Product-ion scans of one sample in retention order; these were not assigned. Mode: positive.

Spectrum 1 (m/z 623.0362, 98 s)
623.0322(10000)
540.0054(9177)
477.9897(3435)
558.0159(2907)
475.9913(1892)
393.9710(1719)
455.9892(1528)
415.9731(1327)
413.9778(1113)
541.0126(1039)
331.9540(868)
351.9632(708)
457.9810(537)

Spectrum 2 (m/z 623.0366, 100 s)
623.0313(10000)
540.0059(8505)
477.9892(3171)
558.0166(2576)
455.9875(1779)
475.9958(1432)
393.9713(1411)
541.0109(1222)
415.9721(1144)
413.9772(873)
331.9543(794)
289.9451(658)
351.9605(516)
457.9868(443)
478.9872(391)
559.0237(391)

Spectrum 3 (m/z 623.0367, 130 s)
623.0319(10000)
540.0057(8658)
477.9893(2994)
558.0178(2783)
393.9718(1533)
475.9928(1481)
455.9872(1450)
415.9723(1135)
541.0097(1088)
331.9540(1047)
413.9783(914)
351.9583(513)
457.9859(459)

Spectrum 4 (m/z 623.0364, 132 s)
623.0329(10000)
540.0062(8406)
477.9893(3389)
558.0167(2591)
455.9869(1516)
393.9730(1511)
475.9952(1450)
413.9768(1137)
541.0103(986)
415.9747(970)
351.9608(691)
331.9571(603)
353.9581(399)
291.9372(390)
289.9424(382)

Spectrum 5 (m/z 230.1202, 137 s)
215.0949(10000)
200.0723(7295)
172.0769(2844)
230.1183(1896)
154.0650(1198)
182.0599(928)
144.0815(900)
214.0882(883)
216.1010(746)
201.0744(682)
183.0652(613)
117.0564(476)
173.0815(379)
107.0723(347)
130.0679(323)
120.0792(278)
217.0956(278)
91.0544(270)
186.0904(266)
143.0701(234)
184.0781(230)

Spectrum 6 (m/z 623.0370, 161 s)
623.0320(10000)
540.0064(8898)
477.9896(3377)
558.0159(2879)
393.9731(1870)
455.9897(1684)
475.9940(1618)
415.9736(996)
413.9783(888)
541.0067(814)
351.9571(746)
331.9547(743)
289.9412(492)
478.9974(422)
395.9680(415)
353.9554(378)

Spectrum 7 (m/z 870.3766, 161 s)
330.1560(10000)
331.1589(1591)
348.1695(1471)
505.2020(1201)
113.0790(465)
112.0771(372)
349.1756(368)
387.1731(332)
94.0648(279)
523.2265(279)
325.1404(257)

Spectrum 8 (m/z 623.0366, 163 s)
623.0317(10000)
540.0061(8536)
477.9892(3312)
558.0167(2797)
455.9892(2153)
475.9931(2099)
393.9712(1713)
415.9712(1339)
413.9785(1091)
541.0117(909)
331.9519(669)
351.9612(667)
457.9790(544)
289.9430(537)
291.9380(535)
559.0192(417)
269.9351(413)

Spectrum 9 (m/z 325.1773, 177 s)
207.1129(10000)
189.1018(1934)
325.1745(1799)
107.0584(1344)
208.1222(1265)
101.0605(1037)
82.0644(883)
225.1228(642)
80.0496(448)
190.1045(442)
206.0775(442)
173.0862(428)
161.1087(401)
84.0824(395)
203.0093(395)

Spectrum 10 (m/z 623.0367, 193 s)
623.0316(10000)
540.0076(9767)
477.9895(3731)
558.0153(3033)
475.9941(2177)
393.9708(1452)
455.9894(1240)
415.9713(1190)
413.9761(1111)
541.0077(769)
351.9594(668)
331.9551(622)
395.9673(492)
353.9578(463)
478.9809(458)
333.9493(457)
289.9446(408)

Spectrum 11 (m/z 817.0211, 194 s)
419.0037(10000)
421.0007(8965)
422.9966(2393)
422.0022(1469)
420.0081(1263)
221.0172(936)
240.9859(541)
424.0016(351)
424.9938(312)
238.9884(201)

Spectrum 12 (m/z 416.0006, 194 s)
238.9849(10000)
200.9890(4109)
198.9898(3875)
221.0202(3230)
127.0387(2563)
163.0140(2544)
309.0007(2349)
326.9749(2015)
165.0188(1996)
292.0039(1683)
117.0107(1605)
85.0300(1566)
237.0288(1545)
272.9615(1350)
317.0291(1272)
254.9952(1252)
227.0891(1233)
222.0248(1174)
362.9496(1174)
413.1997(1174)
145.0003(1116)
170.9966(1116)
290.9951(1116)

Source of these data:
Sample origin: Homo sapiens
Instrument: maXis
Study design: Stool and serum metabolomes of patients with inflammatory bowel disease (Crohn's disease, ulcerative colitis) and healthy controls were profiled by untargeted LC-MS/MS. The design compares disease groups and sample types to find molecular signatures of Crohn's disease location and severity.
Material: feces
Clinical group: Crohn's disease
Study: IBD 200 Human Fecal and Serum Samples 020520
